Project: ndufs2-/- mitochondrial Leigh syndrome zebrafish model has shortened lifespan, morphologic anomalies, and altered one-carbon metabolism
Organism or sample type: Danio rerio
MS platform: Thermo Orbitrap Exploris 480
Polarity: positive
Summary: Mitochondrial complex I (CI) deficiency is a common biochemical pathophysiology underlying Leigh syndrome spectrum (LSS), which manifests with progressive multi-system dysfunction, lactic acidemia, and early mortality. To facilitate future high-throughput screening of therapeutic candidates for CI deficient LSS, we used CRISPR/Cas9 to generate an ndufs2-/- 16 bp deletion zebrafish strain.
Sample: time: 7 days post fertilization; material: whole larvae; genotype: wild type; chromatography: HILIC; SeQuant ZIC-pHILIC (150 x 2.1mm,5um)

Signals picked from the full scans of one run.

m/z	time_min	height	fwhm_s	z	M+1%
145.097	7.22	1.4e5	14	-	-
198.089	7.22	1.3e5	11	-	-
889.902	7.22	1.2e5	14	-	-
260.161	7.22	1.1e5	9	-	-
149.027	7.22	9.2e4	6	-	-
785.740	7.22	8.7e4	9	-	-
117.114	7.24	2.3e5	9	-	-
204.123	7.24	1.8e5	27	-	-
610.806	7.24	1.7e5	14	-	-
319.151	7.24	1.6e5	7	-	-
467.267	7.24	1.5e5	9	-	-
859.392	7.24	1.5e5	14	2	118
206.139	7.24	1.5e5	10	-	-
1015.476	7.24	1.2e5	23	-	-
1036.505	7.24	1.1e5	19	-	-
202.038	7.24	8.8e4	6	-	-
1155.569	7.24	8.5e4	20	-	-
136.062	7.24	7.5e4	7	-	-
132.066	7.27	1.1e6	29	-	-
245.109	7.27	5.1e5	11	-	-
153.090	7.27	4.0e5	10	-	-
230.089	7.27	3.0e5	9	-	-
785.033	7.27	2.4e5	9	3	100
252.145	7.27	2.1e5	13	-	-
375.163	7.27	2.1e5	9	-	-
247.129	7.27	1.8e5	20	-	-
1075.177	7.27	1.4e5	6	-	-
199.039	7.27	1.4e5	6	-	-
497.765	7.27	1.3e5	9	-	-
163.072	7.27	1.1e5	6	-	-
96.922	7.27	1.1e5	14	-	-
80.948	7.27	7.6e4	6	-	-
154.059	7.29	1.5e6	4	-	-
133.074	7.29	1.3e6	4	-	-
176.165	7.29	8.2e5	44	1	10
156.041	7.29	5.4e5	10	-	-
150.113	7.29	3.6e5	20	-	-
735.350	7.29	2.9e5	20	-	-
213.099	7.29	2.8e5	10	-	-
586.324	7.29	2.2e5	10	-	-
1035.836	7.29	2.2e5	11	-	-
738.056	7.29	1.6e5	6	3	102
1082.545	7.29	1.4e5	14	1	99
155.087	7.29	1.4e5	13	-	-
123.085	7.31	1.6e6	4	-	-
230.090	7.31	7.8e5	7	-	-
267.096	7.31	5.5e5	9	-	-
176.041	7.31	4.7e5	7	-	-
192.015	7.31	4.2e5	6	-	-
449.200	7.31	2.5e5	6	-	-
283.070	7.31	2.3e5	7	-	-
303.167	7.31	2.2e5	7	-	-
375.188	7.31	1.4e5	6	-	-
1128.556	7.31	1.4e5	7	-	-
791.918	7.31	1.2e5	10	-	-
214.091	7.31	9.4e4	10	-	-
784.699	7.34	3.5e5	16	-	-
487.270	7.34	3.0e5	11	-	-
186.100	7.34	2.6e5	10	-	-
195.123	7.34	2.0e5	11	-	-
650.396	7.34	1.1e5	17	-	-
262.129	7.36	1.1e6	9	-	-
1176.044	7.36	3.4e5	20	1	81
242.116	7.36	2.3e5	10	-	-
245.106	7.36	2.0e5	10	-	-
285.129	7.38	1.0e6	14	-	-
227.103	7.38	4.4e5	11	-	-
87.079	7.38	2.9e5	16	-	-
585.823	7.38	2.7e5	20	-	-
522.801	7.38	2.7e5	7	-	-
245.104	7.38	1.8e5	10	-	-
249.156	7.41	9.9e5	11	-	-
245.119	7.41	8.0e5	10	-	-
191.103	7.41	6.0e5	11	-	-
651.319	7.41	5.3e5	9	-	-
678.337	7.41	4.2e5	11	-	-
824.383	7.41	3.9e5	7	-	-
115.050	7.41	2.6e5	10	-	-
1020.988	7.41	2.6e5	6	-	-
547.268	7.41	2.3e5	10	-	-
1036.171	7.41	2.1e5	11	-	-
136.048	7.43	1.0e6	16	-	-
656.355	7.43	8.7e5	9	-	-
376.183	7.43	7.6e5	11	-	-
787.425	7.43	7.5e5	10	-	-
416.198	7.43	6.6e5	13	-	-
247.058	7.43	6.2e5	10	-	-
226.776	7.43	5.8e5	17	-	-
955.454	7.43	4.5e5	10	-	-
738.724	7.43	3.0e5	13	-	-
1176.545	7.43	3.0e5	24	-	-
258.115	7.43	2.9e5	14	-	-
1086.523	7.43	2.8e5	9	1	71
526.283	7.43	2.4e5	9	-	-
432.172	7.43	2.3e5	9	-	-
259.108	7.43	2.3e5	9	-	-
241.130	7.46	8.9e5	11	-	-
251.141	7.46	6.0e5	13	-	-
191.134	7.46	5.1e5	17	-	-
735.851	7.46	4.3e5	19	-	-
918.495	7.46	4.1e5	6	-	-
148.078	7.48	8.8e5	16	-	-
184.074	7.48	5.3e5	6	-	-
230.096	7.48	5.1e5	11	-	-
296.067	7.48	3.9e5	16	-	-
182.048	7.48	3.7e5	7	-	-
280.093	7.50	1.1e6	16	-	-
343.165	7.50	3.8e5	19	-	-
102.055	7.53	1.1e6	9	-	-
276.192	7.53	7.4e5	10	-	-
810.397	7.53	6.2e5	9	2	103
498.136	7.53	5.2e5	6	-	-
129.066	7.53	5.0e5	9	-	-
876.422	7.53	4.9e5	11	-	-
88.087	7.53	4.8e5	16	-	-
248.113	7.53	3.7e5	6	-	-
368.064	7.53	3.3e5	7	-	-
1177.045	7.53	2.4e5	7	-	-
940.469	7.55	1.7e6	10	2	92
187.060	7.55	8.6e5	9	-	-
276.085	7.55	8.5e5	9	-	-
1061.059	7.55	8.2e5	14	2	128
334.131	7.55	7.9e5	9	-	-
627.315	7.55	5.2e5	11	3	101
194.118	7.55	4.4e5	7	-	-
214.130	7.55	4.4e5	6	-	-
157.050	7.55	4.3e5	9	-	-
287.147	7.55	4.3e5	9	-	-
95.061	7.55	4.0e5	7	-	-
170.093	7.55	2.6e5	11	-	-
169.050	7.55	2.2e5	7	-	-
187.127	7.55	2.2e5	11	-	-
82.053	7.55	1.2e5	7	-	-
707.708	7.57	1.2e6	23	3	83
305.135	7.57	4.9e5	7	-	-
404.089	7.57	3.2e5	6	-	-
108.056	7.57	2.7e5	18	-	-
610.185	7.57	1.5e5	28	-	-
206.066	7.60	8.2e5	7	-	-
247.096	7.60	4.5e5	10	-	-
302.135	7.60	3.5e5	8	-	-
195.123	7.60	3.3e5	9	-	-
111.055	7.60	3.2e5	10	-	-
795.061	7.60	3.0e5	11	-	-
332.096	7.60	2.9e5	7	-	-
877.425	7.60	2.8e5	13	-	-
684.204	7.60	2.6e5	34	-	-
277.162	7.60	2.4e5	6	-	-
245.110	7.60	2.4e5	7	-	-
310.114	7.62	1.7e6	11	1	13
163.978	7.62	7.0e5	11	-	-
531.122	7.62	6.4e5	7	-	-
507.122	7.62	5.9e5	10	-	-
539.023	7.62	4.4e5	11	-	-
316.157	7.62	4.1e5	7	-	-
215.070	7.62	3.9e5	7	-	-
882.166	7.62	2.8e5	8	-	-
906.166	7.62	2.5e5	4	-	-
1007.181	7.62	2.5e5	8	-	-
1002.977	7.62	1.8e5	10	-	-
333.087	7.62	1.7e5	26	-	-
773.078	7.64	1.5e6	11	1	18
747.156	7.64	1.0e6	8	-	-
485.072	7.64	9.7e5	7	-	-
872.171	7.64	9.1e5	7	1	19
292.103	7.64	8.6e5	10	-	-
997.186	7.64	8.5e5	7	-	-
610.086	7.64	7.7e5	6	-	-
185.059	7.64	4.0e5	10	-	-
499.122	7.64	3.9e5	8	-	-
1122.201	7.64	3.9e5	6	-	-
92.017	7.64	3.8e5	7	-	-
757.151	7.64	3.3e5	7	-	-
632.136	7.64	2.8e5	8	-	-
789.053	7.64	2.5e5	10	-	-
260.172	7.64	2.3e5	9	-	-
999.182	7.64	1.9e5	6	-	-
339.007	7.64	1.5e5	6	-	-
174.076	7.64	1.3e5	14	-	-
127.022	7.67	1.5e6	8	-	-
751.096	7.67	1.4e6	6	-	-
523.049	7.67	1.0e6	11	-	-
108.012	7.67	9.5e5	8	-	-
1143.168	7.67	9.1e5	6	1	26
876.111	7.67	8.9e5	6	-	-
1001.127	7.67	8.3e5	4	-	-
167.049	7.67	8.1e5	7	-	-
398.034	7.67	7.9e5	10	-	-
127.019	7.67	7.3e5	7	-	-
628.077	7.67	6.0e5	6	-	-
503.063	7.67	6.0e5	6	-	-
1018.153	7.67	5.6e5	6	-	-
1023.109	7.67	4.8e5	10	-	-
160.108	7.67	3.8e5	11	-	-
518.093	7.67	3.3e5	6	-	-
252.037	7.67	3.3e5	6	-	-
985.131	7.67	3.1e5	6	-	-
378.048	7.67	2.7e5	6	-	-
749.152	7.67	2.7e5	6	-	-
1164.098	7.67	2.1e5	7	-	-
